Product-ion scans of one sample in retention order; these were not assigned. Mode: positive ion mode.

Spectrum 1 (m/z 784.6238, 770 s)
strong (>30%): 784.618 784.629
medium (5-30%): 98.983 146.981

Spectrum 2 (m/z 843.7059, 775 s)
strong (>30%): 785.624 785.643 785.655 785.667 843.714
medium (5-30%): 785.600

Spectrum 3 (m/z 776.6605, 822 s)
strong (>30%): 776.654 776.662
medium (5-30%): 184.077

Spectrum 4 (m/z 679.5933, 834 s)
strong (>30%): 679.587 679.598
medium (5-30%): 59.061

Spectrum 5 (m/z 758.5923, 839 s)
strong (>30%): 758.582 758.589
medium (5-30%): 221.086 338.268 338.289

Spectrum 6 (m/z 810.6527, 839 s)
strong (>30%): 810.641 810.661
medium (5-30%): 751.586 787.596 787.663 792.672

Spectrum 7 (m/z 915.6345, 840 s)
strong (>30%): 915.633 915.646
medium (5-30%): 835.656 852.638

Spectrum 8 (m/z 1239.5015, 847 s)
strong (>30%): 1239.498 1239.513
weak (<5%): 809.644

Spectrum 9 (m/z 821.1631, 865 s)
strong (>30%): 801.664 801.680 801.700 821.159 821.172
medium (5-30%): 801.640

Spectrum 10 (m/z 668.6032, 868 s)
strong (>30%): 668.597 668.608
medium (5-30%): 339.296 369.326 633.572 633.590 650.624 651.587

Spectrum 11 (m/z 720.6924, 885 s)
strong (>30%): 720.687 720.695
medium (5-30%): 59.059

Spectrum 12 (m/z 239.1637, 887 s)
strong (>30%): 137.998 179.028 179.032 239.164
medium (5-30%): 89.062 162.004 180.994

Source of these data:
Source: Homo sapiens
Preparation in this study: Plasma lipid extraction; UPLC (ACQUITY H-Class) coupled to TripleTOF 5600 mass spectrometer.
Run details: material: plasma; clinical group: cervical intraepithelial neoplasia grade 2/3
Data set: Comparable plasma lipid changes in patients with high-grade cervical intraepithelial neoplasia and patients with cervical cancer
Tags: Cervical cancer, Lipid metabolism
